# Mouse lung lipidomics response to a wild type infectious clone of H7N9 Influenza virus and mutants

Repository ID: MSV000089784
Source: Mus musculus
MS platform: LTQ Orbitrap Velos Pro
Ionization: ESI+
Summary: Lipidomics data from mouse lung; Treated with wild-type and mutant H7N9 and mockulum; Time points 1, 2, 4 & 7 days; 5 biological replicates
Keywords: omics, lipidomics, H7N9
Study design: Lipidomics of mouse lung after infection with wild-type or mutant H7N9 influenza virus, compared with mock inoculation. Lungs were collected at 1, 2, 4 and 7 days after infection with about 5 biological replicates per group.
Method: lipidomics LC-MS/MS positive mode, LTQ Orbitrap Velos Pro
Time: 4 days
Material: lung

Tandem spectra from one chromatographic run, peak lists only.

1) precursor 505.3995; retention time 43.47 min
109.1383	4
123.0178	5
167.2094	4
190.9977	4
222.1750	10
223.0134	4
229.2219	4
281.1999	69
282.2655	17
283.1552	52
284.1130	13
293.2874	15
297.1490	3
309.2498	5
314.2712	5
341.2971	5
343.1726	9
347.3321	14
400.9926	8
416.1323	5
417.1252	24
425.5058	5
429.3459	7
442.4091	10
445.3549	9
447.2927	4
458.1417	4
459.6996	13
460.3139	100
470.3691	3
475.9692	6
487.5605	36
488.2921	7
489.1750	38
490.3723	6
497.0340	6

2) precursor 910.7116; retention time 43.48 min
283.0737	23
285.9501	13
341.2180	13
431.1818	16
481.3728	12
517.9550	12
577.3042	12
586.5260	13
626.4937	17
627.5391	12
648.6865	12
649.5431	19
650.5696	74
651.6176	26
654.6431	15
671.3872	16
725.6683	46
735.3059	14
765.4060	12
780.6359	27
790.7620	16
791.5686	100
792.5159	29
794.4711	13
800.2211	14
808.5912	14
823.7192	29
824.7886	20
828.6588	19
850.6646	35
851.5793	15
852.4723	13
874.6746	18
875.4761	18
892.6093	92
893.7743	14

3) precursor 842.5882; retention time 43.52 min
313.3843	1
599.5505	100
600.5266	2
623.5890	1
625.6277	10
626.6005	64
658.6094	6
798.3954	3
825.6971	4

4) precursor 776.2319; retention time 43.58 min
184.0974	3
223.0586	5
267.0373	4
281.0589	18
282.0203	1
297.0754	8
341.1047	5
355.1617	19
371.2125	29
386.1993	1
389.1284	4
429.2101	20
445.1523	18
445.7569	1
503.1414	42
519.2224	12
593.2299	2
603.6945	2
725.0796	3
739.4663	3
741.0806	100
741.7751	3
754.2064	2
758.5074	4
759.5618	1

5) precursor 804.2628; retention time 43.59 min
184.0516	3
206.9707	2
221.0801	3
223.0774	7
266.9426	5
280.9808	42
281.8757	1
297.0264	13
299.1376	1
340.9803	9
355.0433	39
371.0690	60
371.8958	1
387.3806	1
389.1409	7
415.1362	2
429.0471	54
444.1789	1
445.1082	51
493.7419	1
502.1453	5
503.1080	100
519.1258	23
605.5005	2
618.6947	2
619.6764	4
663.5492	4
717.5481	1
725.0259	3
739.6152	3
740.5948	12
741.2599	67
745.6001	2
761.4393	3
785.6121	3
786.5476	4

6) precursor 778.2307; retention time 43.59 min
184.0998	9
223.0382	2
267.0552	2
269.0901	2
281.1278	9
282.1661	5
283.0706	4
297.0855	6
299.1055	2
341.1108	4
342.1522	3
343.1088	2
355.1824	5
356.1008	3
357.2094	7
371.0970	16
372.1850	6
373.1553	11
390.3178	4
391.1438	2
429.1161	9
430.0817	6
431.0479	11
445.1761	12
446.1037	4
447.1807	9
503.2174	9
504.1957	8
505.1331	24
520.1406	5
521.1940	8
637.6769	4
720.5347	2
741.2339	3
743.0697	100
759.6224	2

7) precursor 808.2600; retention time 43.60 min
184.0372	18
281.1359	6
283.1074	13
355.1407	3
356.1318	5
357.0800	10
359.1592	5
371.1843	8
372.1743	5
373.1270	9
374.2869	9
375.1559	3
391.1475	3
431.2027	12
432.1734	6
433.1162	6
446.1227	5
447.1205	16
448.0861	6
449.2272	5
505.1483	14
506.1340	14
507.1679	15
523.2350	5
573.5271	3
623.5526	100
666.5996	6
667.6201	18
720.8712	4
721.6073	6
729.1862	4
744.2935	6
745.2377	27
748.5997	4
789.7142	13
790.6460	15

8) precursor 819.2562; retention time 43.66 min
167.8797	4
184.0734	13
184.1818	4
195.0027	100
198.9742	12
211.2523	4
339.2899	5
428.6905	4
510.5695	4
575.5041	17
601.5125	6
602.5205	19
625.5279	7
647.5021	26

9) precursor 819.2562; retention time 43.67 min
194.9350	7
198.9255	2
337.2569	1
420.0124	1
507.3747	1
537.3216	1
575.4952	54
576.4404	2
599.6276	2
601.5299	55
602.5167	74
604.4929	1
625.5499	8
633.6843	7
634.6327	9
643.2207	1
646.4677	2
647.5322	100
648.2067	5
649.1189	1
756.7052	2
759.4601	3
773.5292	2
774.5353	2
783.7423	1
800.7202	2
801.6782	3

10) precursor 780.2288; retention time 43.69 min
183.9794	42
281.0949	7
283.0394	7
355.3088	7
357.0522	7
358.1022	4
359.2397	6
371.2469	5
373.2057	13
374.2150	5
375.2323	4
389.2998	4
430.1258	6
431.1115	12
432.1778	6
447.0970	7
448.1719	5
449.1812	5
503.0642	4
505.2537	19
506.0604	14
507.0677	16
523.2289	9
563.6041	21
595.5314	5
638.5662	6
639.5103	39
721.5739	11
722.5483	4
729.2532	5
735.5930	9
737.6019	5
743.4570	6
745.0189	100
745.7678	4
762.5361	17

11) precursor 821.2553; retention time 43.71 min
95.0855	2
113.0965	2
116.9672	2
120.9662	24
124.0365	4
180.1842	2
184.0730	27
195.0028	50
196.0064	4
197.0065	2
205.0365	2
222.0136	100
223.0179	5
272.7384	2
283.7780	2
313.2733	3
339.2913	2
409.3306	2
411.7702	2
555.0156	2
557.9857	2
599.5018	4
600.5021	4
621.4872	7
622.4907	8
626.5284	2
627.5291	2
632.2083	2
640.3793	2
648.5007	7
649.5018	4

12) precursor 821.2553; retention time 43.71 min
184.0118	5
194.9943	5
221.9923	52
222.9766	5
339.3504	6
340.2196	2
433.2738	4
483.2911	4
575.5431	10
576.5139	21
577.5826	20
599.5770	8
600.7050	4
601.6476	2
602.6865	2
603.6638	12
604.5929	7
621.6338	19
622.5167	13
625.7136	4
626.7886	18
635.4604	2
647.5153	13
648.5411	100
649.5834	28
666.6859	2
719.5228	23
720.5964	13
760.6409	2
761.5331	9
762.6212	4
776.5889	2
786.3582	2
802.6017	3
803.6777	14
804.4878	3

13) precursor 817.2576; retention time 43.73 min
117.9951	5
173.2110	5
184.0732	100
185.0768	9
193.0369	6
198.9741	75
212.0010	4
461.0338	4
510.0155	4
581.1332	4
642.8619	4
710.3657	4
766.0291	4

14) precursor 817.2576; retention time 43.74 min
183.9369	43
184.9834	5
192.9525	5
198.9460	36
327.2117	14
341.3418	7
424.8831	6
477.5273	5
478.4001	5
514.3239	10
535.2811	18
537.2827	8
575.5365	5
589.4739	6
599.6366	43
600.4536	60
624.5770	22
625.5374	6
630.6163	12
631.6055	61
632.6411	100
634.0651	7
639.5863	7
645.5782	24
646.2533	6
663.5857	12
676.7593	8
697.7905	7
718.8625	5
719.5957	7
730.3992	5
757.6362	10
759.7478	6
781.5460	8
798.7206	28
799.6597	34

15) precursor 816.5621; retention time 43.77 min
184.0420	13
185.1273	1
198.9721	6
313.3058	1
371.2991	1
441.1336	1
477.5258	7
503.2898	1
513.2931	3
515.3342	2
535.3359	3
537.4540	1
576.7583	2
599.5211	42
610.4795	2
623.6497	2
624.6608	5
629.5718	4
630.7325	8
631.5863	100
632.5348	5
639.6479	2
641.6466	1
645.5946	5
675.5177	2
743.6617	2
752.1611	1
756.7344	2
757.6527	3
771.7546	2
773.6748	1
784.6489	3
789.5491	3
797.8494	2
798.6278	9
799.7062	4

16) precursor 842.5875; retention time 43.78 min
183.9568	1
198.9405	2
339.2633	2
538.3297	1
586.2720	3
587.4286	2
622.4689	1
624.6060	1
625.5609	100
626.4193	2
655.6769	2
656.7680	3
657.6342	33
658.6346	1
757.5905	1
783.7347	1
797.6617	2
824.4717	5
825.4899	2

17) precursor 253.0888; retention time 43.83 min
85.0878	2
111.0631	2
113.1266	2
121.0309	2
123.0685	4
125.8422	1
127.0786	1
132.0219	1
135.1384	1
137.1231	4
141.1843	2
157.0936	3
165.0563	2
166.1940	2
168.1544	2
168.9767	10
175.2040	2
177.1123	4
179.1120	2
183.0138	2
193.0412	11
194.9719	74
195.9228	4
197.0770	9
199.1925	2
207.1915	6
209.1229	2
210.9515	100
211.8904	1
217.2288	24
218.1272	2
223.1207	2
225.1790	5
234.1342	1
235.1358	82
235.9612	7

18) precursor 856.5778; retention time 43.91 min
90.0381	2
120.9664	4
135.1460	2
184.0729	34
196.0630	2
207.9979	13
230.9329	2
251.8749	2
252.1229	2
305.9800	18
358.3155	2
371.8130	2
396.7198	2
410.1751	2
456.0855	2
462.3424	3
465.2339	6
485.2029	14
490.3853	2
498.5964	2
552.0071	2
671.4882	5
769.4736	100
788.3923	2
841.3246	2

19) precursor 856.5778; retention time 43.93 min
184.0449	1
208.0363	1
258.1205	3
306.0312	5
374.4529	1
385.2517	1
420.2872	1
458.3012	2
518.3232	1
548.6767	1
552.2992	2
567.4568	1
572.3654	3
599.2700	3
600.1133	2
623.5989	3
649.6458	2
657.3141	2
671.5781	100
672.5312	1
715.7740	1
738.6411	1
754.6381	1
755.6772	2
756.5215	1
758.5039	4
766.6969	1
769.5647	90
770.5354	4
771.5298	3
796.5306	2
797.6123	3
800.6082	2
824.6296	6
837.9752	1
838.7126	13

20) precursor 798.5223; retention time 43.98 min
183.9767	31
222.0084	3
224.0523	3
340.3840	3
343.2898	3
459.2602	18
460.2820	18
496.4190	6
515.2505	2
563.3555	3
591.5522	3
599.5126	24
603.8651	3
613.5796	37
626.4878	25
634.4781	3
639.5853	4
644.6663	3
657.5508	22
685.8322	2
687.7406	2
697.6372	2
700.5709	5
717.5925	3
727.4913	8
735.6252	5
737.5509	2
738.6412	5
739.4711	10
748.4486	2
755.5791	3
766.6389	4
771.8174	2
780.5674	100
781.5577	5
789.5435	2

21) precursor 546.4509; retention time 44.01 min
185.1163	1
223.2505	1
325.2596	1
345.0876	2
355.1653	2
361.4168	5
377.0858	1
389.2165	1
406.4153	2
416.2249	1
429.1777	1
441.1942	2
447.2823	100
449.4769	2
459.2903	1
471.0972	1
483.4557	7
486.3384	1
487.3082	1
501.2997	3
502.5656	1
511.2806	3
528.2692	16
529.3766	17

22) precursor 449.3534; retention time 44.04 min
85.1036	21
86.0871	9
99.0449	17
100.1217	9
141.0502	68
142.0399	48
143.0545	12
149.0450	3
149.9836	5
151.0641	2
167.0735	1
289.2201	37
290.1245	95
291.0997	100
307.2029	5
308.1477	18
309.1597	22
313.2131	1
389.2337	1
391.3589	2
393.0407	2
404.2540	3
431.3459	7
433.1091	2

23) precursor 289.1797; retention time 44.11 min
88.1180	11
95.0846	2
106.1382	33
114.0699	13
127.1058	6
129.0303	8
137.1639	7
169.0753	2
170.1363	3
171.1697	2
178.1912	2
183.0761	11
187.0967	3
191.1120	3
199.0196	3
205.0758	26
207.0907	2
209.2274	2
215.2199	8
227.0884	11
228.2491	10
229.1006	12
229.8520	4
231.2712	5
232.2036	6
233.2640	9
243.2973	8
244.2303	10
245.2835	2
246.2906	4
247.1884	13
253.2321	9
257.2616	12
261.3047	3
271.1800	100
272.2122	30

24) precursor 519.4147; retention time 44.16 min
139.0433	5
195.0975	6
235.1321	6
267.2499	6
281.0654	17
311.3266	8
313.2695	8
341.1464	6
363.4146	7
387.2586	7
407.3078	5
415.1172	44
416.1189	19
417.0837	6
423.3479	5
429.1550	32
443.2122	11
445.3415	10
447.4164	5
456.4221	20
459.3181	19
460.3992	8
461.2567	13
462.4785	5
473.4782	11
474.3235	58
475.2388	5
477.2508	6
478.8443	6
483.2872	7
484.3825	6
500.5662	17
501.4559	100
502.5863	37
503.2537	73
504.0046	12

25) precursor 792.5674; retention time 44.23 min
183.9994	2
198.9442	1
437.2241	14
463.2921	3
575.5153	100
576.4000	2
577.1641	1
605.6251	8
606.6165	9
607.5773	57
608.5146	1
621.6108	2
651.5723	17
729.1967	6
747.5657	1
774.5676	5
775.5323	3

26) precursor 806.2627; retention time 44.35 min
184.0055	68
281.0376	24
282.0680	21
282.9819	13
355.1636	19
356.0532	13
357.1636	16
371.0343	31
372.1795	11
373.1711	40
389.9354	11
429.1995	25
430.1943	18
431.1136	41
445.1639	19
446.2510	15
447.1615	37
503.2112	18
504.1472	28
505.2502	81
519.1688	11
521.2715	19
621.5978	43
664.6064	17
665.5997	37
718.8459	11
719.5939	40
723.7040	10
724.7548	29
743.0875	98
745.6765	10
747.5807	15
762.6396	12
787.7642	49
788.6379	100
789.5459	10

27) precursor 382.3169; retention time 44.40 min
97.0601	1
103.0347	100
121.1080	1
123.1051	1
139.1256	1
149.0609	1
171.1423	1
175.0664	51
190.0313	1
210.0799	2
237.2183	1
239.2209	1
241.2400	1
251.9801	1
264.2965	1
271.2372	1
284.0952	1
295.2040	2
297.3670	1
305.3036	3
308.3257	1
319.3331	2
321.2560	1
322.1718	3
323.3204	5
325.1952	3
326.2517	3
327.2885	3
332.2779	2
337.1472	30
346.2678	2
347.2769	2
360.8777	1
364.3545	25
365.2455	13
372.8524	2

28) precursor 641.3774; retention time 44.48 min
184.0528	3
194.9670	100
283.2361	3
339.3088	3
341.3418	10
355.2851	5
357.2545	4
413.2992	3
425.3587	3
456.3984	14
469.4467	4
478.3630	3
503.2012	3
517.4677	23
518.4539	3
524.3113	4
528.8323	4
536.3848	5
537.3060	4
543.2748	4
553.2971	4
559.3072	3
560.1723	4
562.5164	3
565.6641	4
567.5108	4
577.4282	4
578.4247	12
581.2918	3
583.3430	10
584.3651	3
595.5583	6
596.3367	4
622.6931	7
623.5881	32
624.5665	9

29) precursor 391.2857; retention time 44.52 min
71.0698	15
113.0815	33
148.9250	100
166.9482	20
233.0965	1
260.2625	4
261.0753	24
277.8492	2
279.1031	97
289.2396	1
331.2632	2
345.2605	1
346.2443	2
373.2723	9
374.2788	2

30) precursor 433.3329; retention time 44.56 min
83.1004	2
85.0952	34
99.0653	16
123.1200	1
127.0476	61
140.9916	59
149.0072	20
208.9278	2
210.8553	6
239.0194	3
268.9579	2
275.0412	99
289.0566	100
293.0968	32
293.9201	3
303.1937	2
307.1378	21
313.3538	2
318.8756	4
320.8373	42
321.8866	3
322.8969	33
323.8225	2
343.0627	2
344.1255	2
345.0352	6
370.2491	2
372.7249	3
373.3391	2
375.2378	3
388.2506	4
389.2885	3
397.4112	2
414.3535	3
415.2795	18
416.2350	6

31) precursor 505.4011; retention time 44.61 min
135.1408	5
199.0799	4
221.0826	13
223.0952	6
281.0889	28
282.1263	32
283.0111	45
284.0584	12
299.0845	4
315.3315	7
335.2805	9
341.0699	5
343.1100	18
344.1590	5
347.2292	4
363.9080	6
365.3983	4
387.3769	6
390.9693	4
401.0695	16
402.1907	4
415.1193	6
416.0121	5
417.1319	35
418.1388	9
429.5258	4
445.5469	9
459.3498	21
460.3936	100
469.4406	6
470.4304	6
487.3943	42
488.3819	12
489.2210	17
490.3361	5
496.9437	4

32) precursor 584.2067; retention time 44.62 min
163.0604	2
237.0792	100
238.0798	32
239.0758	53
311.0983	5
312.0981	3
313.0959	5

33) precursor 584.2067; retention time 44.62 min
237.0490	18
238.0142	8
239.0358	12
311.0391	2
313.0529	3
371.0326	2
372.1194	2
373.0916	5
533.2956	2
534.4073	7
535.1790	100
535.8392	5

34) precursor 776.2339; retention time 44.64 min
183.9650	39
206.9718	2
223.0543	3
266.9853	3
280.9550	20
297.0892	8
341.0349	4
355.0335	24
371.0543	30
385.2809	2
387.2219	2
389.1663	6
390.3140	3
392.3063	3
429.1263	28
445.0936	21
501.8406	2
503.0966	52
519.0881	16
591.5964	18
592.6543	2
593.5444	2
635.6116	4
652.7266	3
715.5109	2
716.5800	5
717.5510	13
725.0441	4
731.6490	3
733.5674	2
738.9856	2
740.4629	18
741.1818	100
757.5602	8
758.5980	25
759.4993	2

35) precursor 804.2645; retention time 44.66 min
183.9505	39
223.1309	8
266.9662	6
280.9845	46
297.0741	13
339.2034	4
341.0565	12
355.0531	43
371.0495	55
387.3618	6
388.9779	7
418.2850	6
429.0581	60
445.2156	33
502.3905	5
503.1199	100
519.0859	35
605.5649	10
609.5543	18
618.5692	10
619.6304	55
621.5618	6
639.3341	6
662.6204	5
663.5889	36
717.4468	4
740.7352	20
741.3367	48
743.5920	6
744.6567	5
745.5668	20
759.7026	7
761.5956	4
785.6910	9
786.6932	67
787.7152	8

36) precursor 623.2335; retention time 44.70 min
207.0085	11
217.0901	13
218.0266	23
236.0965	8
291.0391	30
292.1258	22
309.2415	7
313.2734	37
337.3275	7
339.4027	7
355.1164	10
355.9945	15
367.2700	12
371.0382	77
372.0529	100
445.0865	12
446.2079	39
448.1339	12
490.2064	8
504.0700	11
511.3046	10
517.6149	8
535.0115	24
547.4783	11
559.5096	12
560.5059	13
563.4471	18
564.4316	8
565.4009	28
567.3333	75
577.5383	23
578.5289	23
588.3313	8
604.7075	44
605.4929	58
606.2915	38

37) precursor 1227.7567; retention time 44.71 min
249.2821	27
362.8958	26
425.4416	29
433.4777	36
447.8811	45
459.1864	35
487.1941	65
520.9669	58
537.8527	13
642.4593	24
719.6409	37
787.5137	19
793.7313	39
819.5542	56
845.8696	26
846.8408	41
859.8307	12
871.5498	28
872.3954	17
943.7421	45
949.7296	55
993.4362	89
1012.6331	19
1024.5898	8
1027.4731	57
1030.6576	31
1038.5850	18
1095.8529	83
1140.1387	49
1141.9037	38
1143.4725	46
1165.9142	39
1169.0746	22
1191.5731	45
1209.9304	100

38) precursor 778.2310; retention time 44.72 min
183.9956	24
223.1018	2
269.2588	2
280.9920	2
320.3069	2
355.1487	1
356.1225	2
357.1129	2
361.2578	50
371.1552	3
372.0983	2
373.1461	2
390.3786	6
418.2747	100
419.2842	3
420.3676	3
429.1639	1
430.1711	2
431.1717	4
445.1695	2
447.1193	4
492.3991	5
503.1189	4
504.2237	4
505.1977	5
521.2900	2
538.2841	6
583.5318	7
593.5009	2
637.5527	3
718.2566	2
719.5840	3
741.6075	2
743.0736	21
759.6332	5
760.5903	63

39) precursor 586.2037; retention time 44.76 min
163.0602	1
165.0567	2
225.0595	1
237.0791	65
238.0798	43
239.0758	100
240.0773	25
241.0720	18
311.0985	3
312.0995	2
313.0954	8
314.0976	3
315.0951	3

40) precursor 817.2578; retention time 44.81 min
97.0641	1
114.8451	1
124.9996	3
140.9981	1
168.0825	1
184.0733	100
185.0773	9
193.0371	3
195.0024	3
198.9743	23
216.9858	2
266.2849	1
284.0688	1
288.8846	1
289.3482	1
341.2952	1
373.2144	1
386.4364	1
441.8531	1
561.2511	2
645.4819	1
657.0853	1
711.8946	1
